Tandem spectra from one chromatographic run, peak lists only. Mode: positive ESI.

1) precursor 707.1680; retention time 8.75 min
>30%: [707.163]
10-30%: [223.061 / 225.042 / 299.060 / 300.064 / 301.065 / 355.075 / 356.075 / 357.066 / 373.101]

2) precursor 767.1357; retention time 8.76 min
>30%: [767.142]
10-30%: [195.005 / 299.056 / 355.068 / 420.006 / 420.983]
<10%: [239.091 / 359.028 / 421.997 / 576.495]

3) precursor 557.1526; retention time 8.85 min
>30%: [557.149]
10-30%: [225.044 / 226.043 / 227.042 / 286.009 / 299.064 / 301.060 / 357.069]
<10%: [223.065 / 287.006]

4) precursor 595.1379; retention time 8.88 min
>30%: [225.043 / 285.009 / 299.061 / 355.070]
10-30%: [167.055 / 223.064 / 239.094 / 300.062 / 301.059 / 356.070]

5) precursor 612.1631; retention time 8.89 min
>30%: [223.063 / 225.043 / 299.061 / 355.070]
10-30%: [224.065 / 281.051 / 285.009 / 300.062 / 301.060 / 356.070]

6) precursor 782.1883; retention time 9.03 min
>30%: [782.188]
10-30%: [355.070 / 357.068]
<10%: [223.064 / 299.062 / 300.062 / 301.060 / 356.071 / 358.069 / 361.027]

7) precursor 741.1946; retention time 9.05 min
>30%: [167.055 / 239.095 / 299.061 / 359.028]
10-30%: [225.043 / 300.062 / 344.976 / 355.070 / 360.029 / 415.037]

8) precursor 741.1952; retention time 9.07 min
>30%: [167.055 / 239.095 / 299.062 / 359.028]
10-30%: [225.044 / 300.063 / 344.976 / 355.071 / 360.031 / 415.037]

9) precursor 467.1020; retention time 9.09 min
>30%: [467.102]
<10%: [167.057 / 169.053 / 225.065 / 226.045 / 227.042 / 299.062 / 341.023 / 361.027 / 362.018]

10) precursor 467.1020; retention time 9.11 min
>30%: [467.104]
10-30%: [225.040]
<10%: [135.077 / 169.047 / 183.115 / 202.002 / 228.053 / 265.259 / 301.061 / 343.026]

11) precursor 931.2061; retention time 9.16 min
>30%: [355.071 / 356.073 / 931.205]
10-30%: [224.063 / 299.060 / 357.069 / 359.025 / 361.026 / 429.093 / 430.092]

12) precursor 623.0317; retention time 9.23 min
>30%: [477.988 / 540.006 / 558.015 / 623.032]
10-30%: [331.954 / 393.971 / 413.976 / 415.972 / 455.988 / 475.996]

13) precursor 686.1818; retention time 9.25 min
>30%: [223.063 / 225.043 / 299.062 / 355.070]
10-30%: [285.010 / 300.062 / 356.071 / 357.067 / 359.028 / 429.088]

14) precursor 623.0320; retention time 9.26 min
>30%: [477.989 / 540.007 / 558.017 / 623.034]
10-30%: [393.970 / 413.978 / 415.973 / 455.987 / 475.994 / 541.006]

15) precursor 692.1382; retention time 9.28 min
>30%: [692.138]
10-30%: [357.068]
<10%: [223.063 / 224.064 / 225.060 / 299.062 / 300.065 / 301.059 / 356.071 / 358.069]

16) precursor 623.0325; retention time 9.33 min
>30%: [299.060 / 477.989 / 540.006 / 558.016 / 623.031]
10-30%: [393.972 / 415.970 / 455.988 / 475.993 / 541.009]

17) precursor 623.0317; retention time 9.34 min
>30%: [477.990 / 540.006 / 558.016 / 623.032]
10-30%: [331.952 / 393.970 / 413.978 / 415.973 / 455.987 / 475.996]

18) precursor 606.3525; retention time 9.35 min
>30%: [252.951]
10-30%: [234.938 / 253.951 / 254.949]
<10%: [235.938 / 276.988 / 294.996 / 299.063]

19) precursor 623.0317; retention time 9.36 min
>30%: [477.990 / 540.007 / 558.018 / 623.032]
10-30%: [331.953 / 393.970 / 413.976 / 455.987 / 475.994 / 541.011]

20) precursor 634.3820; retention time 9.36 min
>30%: [252.949]
10-30%: [234.935 / 253.953 / 276.988]
<10%: [253.114 / 254.942 / 277.981 / 278.982 / 317.009 / 632.160]

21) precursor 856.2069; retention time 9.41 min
>30%: [856.206]
10-30%: [299.062 / 355.070 / 356.070 / 357.068 / 361.027]
<10%: [301.059 / 358.068 / 359.028 / 373.097]

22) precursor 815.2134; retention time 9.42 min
>30%: [167.055 / 239.095 / 299.062 / 355.070 / 356.071 / 359.029]
10-30%: [225.043 / 285.010 / 300.062 / 357.068]

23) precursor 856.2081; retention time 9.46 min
>30%: [355.070 / 356.069 / 357.068 / 856.209]
10-30%: [223.063 / 299.061 / 301.061 / 358.067 / 359.029 / 361.026]

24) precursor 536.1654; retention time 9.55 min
>30%: [167.055 / 299.062]
10-30%: [239.095 / 281.051 / 300.063 / 301.061 / 344.977 / 359.030 / 415.037]
<10%: [149.045]

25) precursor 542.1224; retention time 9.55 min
>30%: [542.121]
<10%: [167.055 / 168.054 / 299.060 / 300.062 / 301.060 / 302.059 / 303.062 / 346.974 / 347.974]

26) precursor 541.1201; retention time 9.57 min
>30%: [541.120]
<10%: [167.056 / 168.058 / 169.053 / 299.061 / 300.062 / 301.059 / 302.061 / 346.974 / 417.033]

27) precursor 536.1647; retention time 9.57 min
>30%: [167.055 / 299.062]
10-30%: [225.043 / 239.095 / 281.050 / 300.063 / 301.060 / 344.976 / 359.029 / 415.036]

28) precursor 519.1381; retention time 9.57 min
>30%: [167.055 / 299.062]
10-30%: [225.044 / 239.094 / 281.051 / 283.031 / 300.062 / 301.059 / 344.977]
<10%: [149.045]

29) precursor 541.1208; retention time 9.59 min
>30%: [541.119]
10-30%: [301.059]
<10%: [167.055 / 169.054 / 225.044 / 299.061 / 300.063 / 302.061 / 346.974 / 417.029]

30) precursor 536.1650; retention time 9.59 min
>30%: [167.055 / 299.061]
10-30%: [225.042 / 239.095 / 281.051 / 300.062 / 301.059 / 344.976 / 359.027 / 415.036]

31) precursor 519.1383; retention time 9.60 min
>30%: [167.055 / 299.062 / 344.975]
10-30%: [149.046 / 225.043 / 239.096 / 281.051 / 300.064 / 301.058]
<10%: [345.976]

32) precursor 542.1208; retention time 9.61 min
>30%: [542.119]
10-30%: [301.061]
<10%: [167.053 / 225.045 / 299.064 / 300.066 / 302.067 / 303.053 / 346.974 / 419.031]

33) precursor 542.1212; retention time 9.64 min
>30%: [542.121]
10-30%: [167.058 / 299.061 / 301.058 / 302.064]
<10%: [223.062 / 227.042 / 240.101 / 300.065 / 361.013]

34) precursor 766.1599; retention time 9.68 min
>30%: [223.065 / 225.047 / 299.062 / 300.063 / 301.059 / 355.071 / 356.070 / 357.069 / 373.101 / 766.158]

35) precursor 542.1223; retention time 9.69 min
>30%: [542.123]
10-30%: [168.055 / 256.261 / 285.040 / 299.065 / 300.058 / 301.054 / 302.065]
<10%: [102.092 / 303.059]

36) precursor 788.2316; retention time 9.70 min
>30%: [223.064 / 299.063 / 355.071 / 356.070 / 371.099]
10-30%: [225.043 / 285.009 / 357.065 / 359.029 / 429.089]

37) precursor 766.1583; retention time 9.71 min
>30%: [766.156]
10-30%: [223.064 / 225.056 / 299.062 / 300.062 / 301.059 / 355.069 / 356.070 / 357.068 / 358.069]

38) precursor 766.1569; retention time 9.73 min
>30%: [766.156]
10-30%: [223.064 / 225.058 / 299.062 / 300.062 / 301.060 / 355.071 / 356.070 / 357.068 / 358.068]

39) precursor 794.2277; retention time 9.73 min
>30%: [223.063 / 237.079 / 238.080 / 299.063 / 300.063 / 355.071 / 356.070 / 357.069 / 359.027 / 371.100]

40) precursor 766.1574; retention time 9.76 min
>30%: [766.157]
10-30%: [223.065 / 224.061 / 225.060 / 299.062 / 300.064 / 301.060 / 355.070 / 356.072 / 357.068]

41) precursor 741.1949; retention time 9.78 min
>30%: [167.054 / 225.043 / 239.095 / 299.062 / 300.062 / 355.068 / 359.030]
10-30%: [344.977 / 360.034 / 415.033]

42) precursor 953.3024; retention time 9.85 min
>30%: [355.066 / 359.029 / 371.100 / 429.094 / 433.076 / 467.099 / 541.118 / 542.122 / 543.120]
10-30%: [615.137]

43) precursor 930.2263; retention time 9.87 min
>30%: [355.069 / 357.068 / 930.225]
10-30%: [299.062 / 356.070 / 358.067 / 359.029 / 361.026 / 373.098 / 431.086]

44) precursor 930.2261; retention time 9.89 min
>30%: [355.069 / 357.068 / 930.224]
10-30%: [299.061 / 356.070 / 358.068 / 359.029 / 361.026 / 373.099 / 431.087]

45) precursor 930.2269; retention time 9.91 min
>30%: [355.070 / 356.070 / 357.067 / 930.224]
10-30%: [299.062 / 359.028 / 360.029 / 361.027 / 373.093 / 431.086]

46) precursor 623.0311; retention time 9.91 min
>30%: [477.989 / 540.004 / 558.018 / 623.028]
10-30%: [331.955 / 393.971 / 413.975 / 415.970 / 455.988 / 475.996]

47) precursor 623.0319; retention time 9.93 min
>30%: [477.987 / 540.005 / 558.015 / 623.032]
10-30%: [331.956 / 393.967 / 413.979 / 415.971 / 455.986 / 475.992]

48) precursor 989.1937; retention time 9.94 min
>30%: [355.069 / 989.190]
10-30%: [167.053 / 223.059 / 356.068 / 359.032 / 360.022 / 416.031 / 420.987 / 929.216]

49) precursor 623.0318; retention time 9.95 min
>30%: [475.994 / 477.990 / 540.008 / 558.015 / 623.031]
10-30%: [331.954 / 393.973 / 413.979 / 415.967 / 455.987]

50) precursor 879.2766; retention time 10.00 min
>30%: [167.055 / 239.093 / 415.032 / 475.005 / 550.019 / 637.101]
10-30%: [240.098 / 299.064 / 549.021 / 638.094]

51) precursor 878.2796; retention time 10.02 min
>30%: [167.056 / 239.095 / 299.061 / 415.041 / 549.022 / 637.095]
10-30%: [225.043 / 240.095 / 474.999 / 638.095]

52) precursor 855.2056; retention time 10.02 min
>30%: [855.204]
10-30%: [167.055 / 239.097 / 240.095 / 241.093 / 299.058 / 477.002 / 480.957 / 551.025]
<10%: [168.056]

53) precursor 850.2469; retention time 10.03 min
>30%: [167.054 / 239.096 / 300.058 / 415.029]
10-30%: [240.099 / 299.059 / 344.977 / 355.072 / 359.029 / 549.028]

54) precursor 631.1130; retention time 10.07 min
>30%: [631.110]
<10%: [136.041 / 153.982 / 176.064 / 186.996 / 190.903 / 191.065 / 235.130 / 517.258 / 571.253]

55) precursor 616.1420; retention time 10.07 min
>30%: [167.055 / 239.095 / 240.095 / 241.092 / 287.007 / 301.059 / 356.071 / 357.068 / 358.069 / 616.140]

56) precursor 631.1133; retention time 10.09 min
>30%: [631.115]
<10%: [221.120 / 223.063 / 359.956]

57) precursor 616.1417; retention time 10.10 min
>30%: [167.056 / 239.095 / 240.095 / 241.092 / 287.007 / 301.059 / 356.070 / 357.068 / 358.069 / 616.140]

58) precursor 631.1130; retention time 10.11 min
>30%: [631.114]
<10%: [139.079 / 176.071 / 297.289 / 355.045 / 529.338 / 613.292]

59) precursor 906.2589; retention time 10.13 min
>30%: [167.055 / 225.044 / 239.095 / 299.061 / 355.071 / 356.070 / 359.029 / 429.089]
10-30%: [357.069 / 430.089]

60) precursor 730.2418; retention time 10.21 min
>30%: [237.078]
10-30%: [238.080 / 239.075]
<10%: [163.054 / 167.054 / 224.064 / 299.075 / 311.096 / 560.487 / 591.531]

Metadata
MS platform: maXis
Study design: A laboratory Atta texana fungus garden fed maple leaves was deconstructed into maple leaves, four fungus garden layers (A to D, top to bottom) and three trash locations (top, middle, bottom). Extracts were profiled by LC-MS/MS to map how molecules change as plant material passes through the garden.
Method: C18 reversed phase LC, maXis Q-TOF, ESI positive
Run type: blank
Data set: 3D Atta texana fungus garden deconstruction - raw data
